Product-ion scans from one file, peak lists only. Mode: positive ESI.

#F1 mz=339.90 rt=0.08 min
strong (>30%): 303.2523 304.2729 321.2582 322.2723
medium (5-30%): 149.1531 184.1992 198.1826 212.1537 254.2428 323.2584

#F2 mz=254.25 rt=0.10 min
strong (>30%): 219.2564 237.2436
medium (5-30%): 123.0957

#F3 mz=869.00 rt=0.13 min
strong (>30%): 338.3572
medium (5-30%): 474.9962 585.5557 599.5511 611.6671
weak (<5%): 303.3615

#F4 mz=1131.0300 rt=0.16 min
strong (>30%): 338.4110 537.5683
medium (5-30%): 523.5605 535.6815 538.6457 549.2809 550.4071 551.5009 1047.9537 1113.6801

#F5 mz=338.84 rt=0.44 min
strong (>30%): 303.2615 321.2607
medium (5-30%): 198.1578 212.2146 226.1823 240.1775 254.2909 268.1749 304.2930 322.2782

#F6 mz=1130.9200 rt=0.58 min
strong (>30%): 338.2896
medium (5-30%): 535.5904 536.4534 537.5452 538.5831 549.5776 550.6794 1113.2227

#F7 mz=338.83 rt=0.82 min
strong (>30%): 303.2379 321.2746
medium (5-30%): 198.1218 212.1515 226.1944 240.1882 254.2452 268.2862 304.2415 322.2670

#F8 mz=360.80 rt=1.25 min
strong (>30%): 245.0533
medium (5-30%): 213.1360 217.1356 229.2370 246.1295 263.1131 325.0227 342.1997 343.1379 344.3370

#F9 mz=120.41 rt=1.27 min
strong (>30%): 74.0897 92.9731 102.0647 102.9930
medium (5-30%): 91.0602

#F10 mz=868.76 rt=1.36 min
strong (>30%): 338.4171
medium (5-30%): 475.1559 565.4506 599.5771 613.5601 850.3267 851.5314
weak (<5%): 579.5897 849.5006

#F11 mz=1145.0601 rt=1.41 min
strong (>30%): 338.3677 339.3837 537.4651 551.6120 552.4986
medium (5-30%): 538.5793 549.5242 550.5894 563.6857 565.5068

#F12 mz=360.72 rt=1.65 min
strong (>30%): 245.1457
medium (5-30%): 229.2246 246.1698 263.3261 270.1071 315.2846 325.1355 341.2024 342.2992 343.2970

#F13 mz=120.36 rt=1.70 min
strong (>30%): 74.0874 92.9753 101.9106 103.1039
medium (5-30%): 79.0836 91.0307

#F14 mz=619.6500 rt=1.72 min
strong (>30%): 282.3224 338.2880
medium (5-30%): 506.2770 559.3007 600.3071 601.2778 602.3636
weak (<5%): 379.2994

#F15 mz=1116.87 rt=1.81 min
strong (>30%): 523.5244 524.3196 566.6812
medium (5-30%): 339.1818 440.4546 522.6364 535.6364 550.5455 849.6364

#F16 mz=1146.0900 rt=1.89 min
strong (>30%): 338.4210 537.5792 551.5316
medium (5-30%): 339.4112 552.5450 565.4990
weak (<5%): 538.4507 549.4525

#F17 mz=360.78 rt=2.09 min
strong (>30%): 245.0195 342.1803
medium (5-30%): 228.1950 229.1192 246.1613 263.0583 325.0864 341.2182 343.2180 344.1529

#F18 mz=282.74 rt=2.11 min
strong (>30%): 247.1766 265.1734
medium (5-30%): 163.1998 177.1052 184.1815 192.0672 198.1612 248.2378 250.2249 266.1648

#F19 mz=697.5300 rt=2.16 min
strong (>30%): 551.5866
medium (5-30%): 549.4866 550.4875 552.6006 678.3735 679.3800 680.3422 681.4023
weak (<5%): 560.5405 652.4117

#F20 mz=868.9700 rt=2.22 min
strong (>30%): 338.2575
medium (5-30%): 321.3984 475.1540 599.5306 601.6236
weak (<5%): 585.5997

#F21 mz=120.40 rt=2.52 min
strong (>30%): 74.0773 93.0066 102.1053
medium (5-30%): 79.0925 90.9584 103.0738

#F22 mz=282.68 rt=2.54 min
strong (>30%): 247.2301 265.2260
medium (5-30%): 192.1113 250.1287 264.1684 266.2930
weak (<5%): 149.1456 170.1999 177.1808 198.2309

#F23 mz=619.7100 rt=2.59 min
strong (>30%): 282.3393 338.4147
medium (5-30%): 341.2757 506.2433 559.2781 600.2773 601.0714 602.2393
weak (<5%): 321.2678

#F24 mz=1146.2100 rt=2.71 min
strong (>30%): 338.3633 537.4338 551.4452
medium (5-30%): 339.3998 552.5395 565.4629
weak (<5%): 538.6300

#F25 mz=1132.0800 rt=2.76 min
strong (>30%): 338.3816 537.4322 551.5594
medium (5-30%): 523.5204
weak (<5%): 525.6481 565.5483

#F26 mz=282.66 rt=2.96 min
strong (>30%): 247.2085 265.1459
medium (5-30%): 248.2914 250.0840 266.1747
weak (<5%): 142.1459 170.1952 212.2703 264.1880

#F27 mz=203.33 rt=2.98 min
strong (>30%): 143.0768 185.1303 186.1805
medium (5-30%): 113.0382 161.1430 173.2259 174.1694 176.1961 184.1346

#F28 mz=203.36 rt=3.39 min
strong (>30%): 143.1438 185.0999
medium (5-30%): 113.0918 157.1228 160.0914 174.0225 176.0874 184.2128 186.1135 187.1304

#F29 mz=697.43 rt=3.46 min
strong (>30%): 549.4763 551.4732
medium (5-30%): 550.5483 552.5319 559.4928 678.3796 679.4147 680.4362

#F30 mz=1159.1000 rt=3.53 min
strong (>30%): 339.3113 551.5584 552.5842 563.6279 564.6920 565.5437 566.4716
medium (5-30%): 550.4525 988.7273 1010.3636

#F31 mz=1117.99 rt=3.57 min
strong (>30%): 338.3462 523.4985 537.3748
medium (5-30%): 509.4637 551.5762
weak (<5%): 565.4003 1100.4961

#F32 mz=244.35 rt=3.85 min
strong (>30%): 147.0680 217.1761 226.0900 227.0493
medium (5-30%): 112.0980 130.0696 181.1843 198.1509 225.1722 228.1385

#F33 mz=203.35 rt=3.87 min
strong (>30%): 113.0449 143.0001 185.0911
medium (5-30%): 147.1839 157.1937 174.1517 184.1293 186.1373
weak (<5%): 162.0909

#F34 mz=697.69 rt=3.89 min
strong (>30%): 551.4481 552.5441
medium (5-30%): 549.5167 550.4112 679.3301 680.4686
weak (<5%): 360.3838

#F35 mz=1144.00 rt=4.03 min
strong (>30%): 537.4956 549.5911 551.5198 563.5546
medium (5-30%): 535.6260 738.8617 744.5070 805.5331
weak (<5%): 523.4061 697.8629

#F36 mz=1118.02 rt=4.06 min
strong (>30%): 338.3976 523.4489 537.4148
medium (5-30%): 509.5483 551.5443 565.5004 579.6454

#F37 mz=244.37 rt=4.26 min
strong (>30%): 147.1140 217.1702 226.1272 227.1408
medium (5-30%): 120.1411 129.1502 181.0044 215.1439 225.1280 228.0629

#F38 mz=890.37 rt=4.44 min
strong (>30%): 383.3616 627.3723
medium (5-30%): 384.3225 571.4991 871.5919
weak (<5%): 499.0909 547.2728 647.4545 661.0909 852.8182

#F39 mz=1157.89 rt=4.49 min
strong (>30%): 338.3552 549.5824 551.6124 563.5449 565.6906
medium (5-30%): 564.5930 577.5126 711.5883 819.6785

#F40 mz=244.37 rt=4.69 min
strong (>30%): 147.0333 226.2245 227.0642
medium (5-30%): 181.1548 198.1512 215.2063 217.1645 225.0671 228.1694
weak (<5%): 211.1497

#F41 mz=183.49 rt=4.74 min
strong (>30%): 165.1276 166.0265 167.1238
medium (5-30%): 95.1193 99.0873 136.1270 137.1233 154.0660 155.1302 156.1513

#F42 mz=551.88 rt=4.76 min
strong (>30%): 221.1749 435.2600 439.2507 532.1567 533.3759 534.3083
medium (5-30%): 207.2631 225.1948 535.2715 535.9003

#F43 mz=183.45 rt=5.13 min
strong (>30%): 164.9951
medium (5-30%): 99.0816 136.1427 137.1367 138.1282 149.1735 154.1733 155.1496 166.1024 167.1545

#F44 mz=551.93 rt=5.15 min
strong (>30%): 221.2771 239.2469 435.2158 439.2310 532.3599 533.3167 535.3671
medium (5-30%): 210.2233 235.2673 534.4100

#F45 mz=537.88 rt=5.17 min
strong (>30%): 239.2591 518.3193 519.2736 520.2489
medium (5-30%): 221.1647 225.1431 408.2388 421.3154 423.1704 504.2656

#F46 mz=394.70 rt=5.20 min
strong (>30%): 238.0477 379.2689
medium (5-30%): 239.2252 252.1918 253.1128 362.3710 363.3920 377.2453 378.3500 380.2500

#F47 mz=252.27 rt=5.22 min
strong (>30%): 224.1483 237.2009 238.2170

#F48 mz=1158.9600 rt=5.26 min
strong (>30%): 338.3351 551.4857 552.5060 563.5083
medium (5-30%): 339.3612 550.4230 564.6784 565.5075 850.5455 995.3636

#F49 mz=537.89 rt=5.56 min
strong (>30%): 165.1869 221.1841 225.2312 239.1581 281.3435 338.2242 421.2467 518.3882 519.3793 520.2684

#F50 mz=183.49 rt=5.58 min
strong (>30%): 155.1041 164.9887 166.0887 167.0794
medium (5-30%): 99.1155 109.1158 136.1374 137.1111 149.1230 153.9842

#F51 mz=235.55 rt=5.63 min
strong (>30%): 110.0416 162.1750 165.9774 207.0668
medium (5-30%): 138.0909 166.9704 190.0909 208.1525 217.1648 218.1162

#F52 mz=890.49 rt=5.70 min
strong (>30%): 383.2585 627.2676
medium (5-30%): 326.0000 384.3120 499.5455 628.4094 822.5455 867.9521
weak (<5%): 416.3636 558.5455

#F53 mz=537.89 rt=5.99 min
strong (>30%): 207.2590 221.2831 225.2842 239.2908 282.3206 338.2885 421.3595 519.2655 520.3498
medium (5-30%): 465.8117

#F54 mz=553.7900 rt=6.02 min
strong (>30%): 325.1835 326.1725 343.1626
medium (5-30%): 244.2303 327.2747 439.2428 440.3113 534.2784 535.2798 536.2339

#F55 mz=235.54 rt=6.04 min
strong (>30%): 110.0208 162.0880 165.9865 207.1089
medium (5-30%): 138.0637 190.0894 191.1107 208.1485 217.1154 218.1670

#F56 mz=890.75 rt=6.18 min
strong (>30%): 383.3954 627.3702
medium (5-30%): 466.6792 628.3161 638.0909 647.0363 651.4109 776.8182 845.3204 874.3636

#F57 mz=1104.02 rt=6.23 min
strong (>30%): 338.3186 509.5586 523.5778 537.5598
medium (5-30%): 524.7712 551.4988 565.7697

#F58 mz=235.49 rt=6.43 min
strong (>30%): 110.0288 162.0817 166.0231 207.1078
medium (5-30%): 138.1219 167.0584 190.1166 191.1474 217.1840 218.1067

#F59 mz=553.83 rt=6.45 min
strong (>30%): 325.1568 326.2920 343.0932
medium (5-30%): 229.2531 244.2256 327.1763 439.2334 440.3246 535.3784 536.3496

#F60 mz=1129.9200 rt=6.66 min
strong (>30%): 338.3056 523.5667 535.4274 537.5453 549.5177
medium (5-30%): 563.4909 791.4984

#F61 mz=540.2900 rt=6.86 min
strong (>30%): 522.2974
medium (5-30%): 343.2268 371.7732 394.4496 427.3674 481.4556 508.4077 521.3567 523.4150 524.6789

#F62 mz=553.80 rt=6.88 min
strong (>30%): 325.2916 326.1614 343.1875
medium (5-30%): 244.2411 327.3270 439.2448 440.2725 534.2718 535.3793 536.3779

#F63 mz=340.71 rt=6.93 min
strong (>30%): 304.2896 322.2367
medium (5-30%): 217.0882 257.0250 305.3806 323.2322
weak (<5%): 227.1888 255.2569

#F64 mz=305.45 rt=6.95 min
strong (>30%): 121.1049 135.1658 136.1791 149.1974 163.1794 178.2277 192.1761 206.2473 220.1161 248.2802

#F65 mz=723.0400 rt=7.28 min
strong (>30%): 577.5246
medium (5-30%): 336.3189 385.3167 575.6583 585.5873 686.0807 704.6753 705.4164 706.4111 709.4891

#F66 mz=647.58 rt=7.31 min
strong (>30%): 310.3617 338.3240
medium (5-30%): 628.4118 629.4048 630.1852
weak (<5%): 616.3182

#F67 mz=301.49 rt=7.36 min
strong (>30%): 259.0185 283.0978
medium (5-30%): 211.1257 217.0846 242.9877 245.1304 255.1208 260.1060 282.2130 284.0508

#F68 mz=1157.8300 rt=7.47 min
strong (>30%): 338.4006 549.5062 551.6656 563.5956 565.5580
medium (5-30%): 537.6852 577.6469
weak (<5%): 760.1818

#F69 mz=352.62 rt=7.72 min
strong (>30%): 335.2892
medium (5-30%): 333.3152 334.2685 336.3994
weak (<5%): 212.2134

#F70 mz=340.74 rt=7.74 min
strong (>30%): 304.2615 322.2755
medium (5-30%): 257.0592 269.2089 323.3654
weak (<5%): 217.0321 241.1891 255.3165

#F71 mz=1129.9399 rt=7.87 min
strong (>30%): 338.4182 537.5419 549.4852
medium (5-30%): 523.5456
weak (<5%): 563.4953

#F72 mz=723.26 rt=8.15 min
strong (>30%): 385.2811 480.4346 577.4973 704.5972
medium (5-30%): 366.8661 453.4975 631.2791 632.3137 705.4947 706.4454

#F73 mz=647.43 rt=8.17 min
strong (>30%): 338.3794
medium (5-30%): 531.2097 628.4091 629.3483 630.2324
weak (<5%): 489.6839

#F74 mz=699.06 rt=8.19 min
strong (>30%): 551.5010 552.6191
medium (5-30%): 679.4896 680.4973 681.5079 682.3307

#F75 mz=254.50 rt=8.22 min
strong (>30%): 194.0753 195.0737 237.0698
medium (5-30%): 196.1867 212.2076 219.2617 236.1446 238.1982
weak (<5%): 235.1030

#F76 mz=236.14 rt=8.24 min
strong (>30%): 194.1733
medium (5-30%): 195.1595 209.1926 218.0932
weak (<5%): 220.0452

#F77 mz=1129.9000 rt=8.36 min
strong (>30%): 338.3757 523.4694 537.5196 549.4598
medium (5-30%): 535.3346 1098.8624 1110.4946

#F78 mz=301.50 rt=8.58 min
strong (>30%): 242.9791 259.0304 283.1421 284.0419
medium (5-30%): 217.1102 245.1186 255.1155 260.1111 282.3482
weak (<5%): 257.1856

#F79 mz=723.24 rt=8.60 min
strong (>30%): 577.5634 704.3641 706.4201
medium (5-30%): 291.9594 385.2802 480.3738 575.5632 576.6567 609.5045 705.4071

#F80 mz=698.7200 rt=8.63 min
strong (>30%): 551.4880 552.5551
medium (5-30%): 360.2893 553.5660 680.4774 681.5359

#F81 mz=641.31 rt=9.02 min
strong (>30%): 622.2200 623.1652
medium (5-30%): 453.1750 543.1870 604.2993 624.3078
weak (<5%): 413.1310

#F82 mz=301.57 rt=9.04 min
strong (>30%): 243.1339 258.9852 283.0583 284.0625
medium (5-30%): 217.1007 245.0444 257.1803 260.0956
weak (<5%): 255.2302

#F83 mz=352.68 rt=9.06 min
strong (>30%): 335.2824
medium (5-30%): 317.3581 334.2664 336.3371

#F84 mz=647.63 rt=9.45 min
strong (>30%): 338.3275
medium (5-30%): 629.4989 630.4199
weak (<5%): 603.3534

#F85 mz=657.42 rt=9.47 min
strong (>30%): 556.3472 557.4238 595.3864 639.3214
medium (5-30%): 336.2814 449.2863 538.2744 596.4177 613.2924 640.3812

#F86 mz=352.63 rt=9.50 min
strong (>30%): 335.2402
medium (5-30%): 334.2266 336.3101

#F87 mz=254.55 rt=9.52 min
strong (>30%): 194.1012 195.0771 237.1144
medium (5-30%): 196.2161 219.2518 220.2209 236.0303 238.1908

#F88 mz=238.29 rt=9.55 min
strong (>30%): 194.2161
medium (5-30%): 195.2295 209.0782 219.2135 220.2705

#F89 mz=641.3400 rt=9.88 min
strong (>30%): 621.9637 623.1107 624.1912
medium (5-30%): 342.2327 453.1070 576.3079 629.9570
weak (<5%): 326.2221 586.1322 609.9576

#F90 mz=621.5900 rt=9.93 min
strong (>30%): 338.2484 339.2416
medium (5-30%): 283.2858 284.3519 322.3207 340.3410 602.4554 603.3328
weak (<5%): 304.3612 604.2742

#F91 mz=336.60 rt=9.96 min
strong (>30%): 319.2195
medium (5-30%): 301.2238 317.2796 318.2805
weak (<5%): 226.2769 240.2159 266.2971

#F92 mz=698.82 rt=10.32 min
strong (>30%): 360.2920 551.4599 552.5148
medium (5-30%): 553.5614 680.4606 681.4661
weak (<5%): 679.4019

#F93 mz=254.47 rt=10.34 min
strong (>30%): 194.1142 195.0693 237.0813
medium (5-30%): 196.2377 220.2332 236.1573 238.1822

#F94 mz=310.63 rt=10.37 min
strong (>30%): 293.2563
medium (5-30%): 163.1786 212.1994 226.2510 292.0437 294.2683

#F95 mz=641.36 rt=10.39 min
strong (>30%): 622.0231 623.0283
medium (5-30%): 453.2262 565.5459 576.1902 596.3288 604.3215 610.4182 621.4622 624.2642

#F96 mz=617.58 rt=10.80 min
strong (>30%): 557.1732 558.2573
medium (5-30%): 543.1497 559.2070 598.3152 599.3674 600.2825
weak (<5%): 338.3368 601.2156

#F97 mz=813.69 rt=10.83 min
strong (>30%): 282.3138 474.7950 539.6007 545.5331 557.4947 559.5461 571.5056 796.5610
medium (5-30%): 537.5382 795.4772

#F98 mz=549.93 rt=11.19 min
strong (>30%): 474.9827 476.1072
medium (5-30%): 475.5141 530.5129 531.2781 532.1855

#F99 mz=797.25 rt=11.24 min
strong (>30%): 523.4658 537.4846
medium (5-30%): 509.5178 524.4821 536.5976 538.4639 551.4525
weak (<5%): 510.6226

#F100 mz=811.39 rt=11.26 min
strong (>30%): 537.5072 551.4635
medium (5-30%): 523.4545 524.6033 536.4788 538.4776 550.4570 552.4670 565.5240

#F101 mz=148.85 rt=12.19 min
strong (>30%): 130.0054 130.9854
medium (5-30%): 102.0102 121.0910
weak (<5%): 132.1174

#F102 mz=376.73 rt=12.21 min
strong (>30%): 250.2169 286.6985 345.2392 346.3085 357.1212 358.2448 359.2507 367.0702 367.6672 370.2647

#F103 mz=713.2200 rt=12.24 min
strong (>30%): 565.4755 566.5102 694.4083
medium (5-30%): 597.4258 693.4589 695.3142 696.4363
weak (<5%): 385.3900 567.5596

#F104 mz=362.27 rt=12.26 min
strong (>30%): 231.0677 246.1447 281.1333 343.1788 344.1460 345.2567
medium (5-30%): 214.1018 245.0989 249.1599 352.4167

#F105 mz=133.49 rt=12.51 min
strong (>30%): 87.0537
medium (5-30%): 86.0571 104.9778 115.0958 116.0888

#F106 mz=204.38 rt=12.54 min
strong (>30%): 188.0210
medium (5-30%): 70.0449 112.9896 143.0770 144.0526 158.0760 175.1472 184.9802 185.9619 187.0187

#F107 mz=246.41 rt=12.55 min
strong (>30%): 120.0290 181.0222 217.0809 227.0366 228.0586 229.0222
medium (5-30%): 147.1021 148.1231 218.0667 219.1494

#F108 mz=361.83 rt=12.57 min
strong (>30%): 231.1702 245.1986 246.1165 343.1208 344.1021
medium (5-30%): 229.1285 249.0491 317.9551 326.1030 352.3920

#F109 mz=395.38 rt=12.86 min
strong (>30%): 238.0893 379.2326
medium (5-30%): 239.0701 252.0982 253.2056 362.2959 376.1420 377.2561 378.2794 380.2520

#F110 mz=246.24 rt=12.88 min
strong (>30%): 181.0148 217.0705 227.0432 228.1749
medium (5-30%): 120.0601 147.0940 148.0284 218.1841 219.0121 229.0924

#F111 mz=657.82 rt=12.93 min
strong (>30%): 556.3370 595.3176 639.2828
medium (5-30%): 336.2488 449.2769 557.3373 596.3061 613.3429 614.3405 640.3397

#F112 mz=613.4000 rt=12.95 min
strong (>30%): 405.2831 556.2845 557.3837
medium (5-30%): 292.2433 459.2808 538.4263 595.3707
weak (<5%): 596.3745

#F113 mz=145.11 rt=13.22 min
strong (>30%): 102.9794 117.0353 118.0164
medium (5-30%): 98.0278 104.0867 127.0750

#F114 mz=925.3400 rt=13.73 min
strong (>30%): 537.4803 551.6767 905.6062 906.4790 907.4085
medium (5-30%): 535.4912 599.2289 810.9130 824.3994 896.5029

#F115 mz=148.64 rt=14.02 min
strong (>30%): 129.9960
medium (5-30%): 102.0169 131.0507
weak (<5%): 107.0817 121.0340

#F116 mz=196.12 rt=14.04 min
strong (>30%): 167.0426
medium (5-30%): 98.1055 125.0354 153.0031 168.0621 169.0619 178.1263 180.0533
weak (<5%): 117.1116 177.1501

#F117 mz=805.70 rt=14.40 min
strong (>30%): 527.3409 537.6241 549.5786 551.5751 563.4435 786.3788 787.4185
medium (5-30%): 547.5385 639.2226 788.4197

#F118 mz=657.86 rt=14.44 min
strong (>30%): 556.2714 557.3076 595.3443 639.2917
medium (5-30%): 336.2284 449.3468 596.3993 613.3486 614.3218 640.3875

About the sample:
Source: Streptomyces coelicolor
MS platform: LTQ FT
Study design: Streptomyces coelicolor colonies on agar were analysed by nanoDESI-MS to test the effect of an actinobacterial signaling metabolite (HYM) compared with untreated controls. Colonies were sampled over several days in polar and non-polar modes.
Preparation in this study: nanoDESI-MS directly from colonies on agar; polar and non-polar extraction solvents; LTQ FT instrument.
This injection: method: nanoDESI-MS non-polar; time: day 6; material: colony on agar; treatment: untreated control
Title: Streptomyces coelicolor vs. bacterial signaling molecules
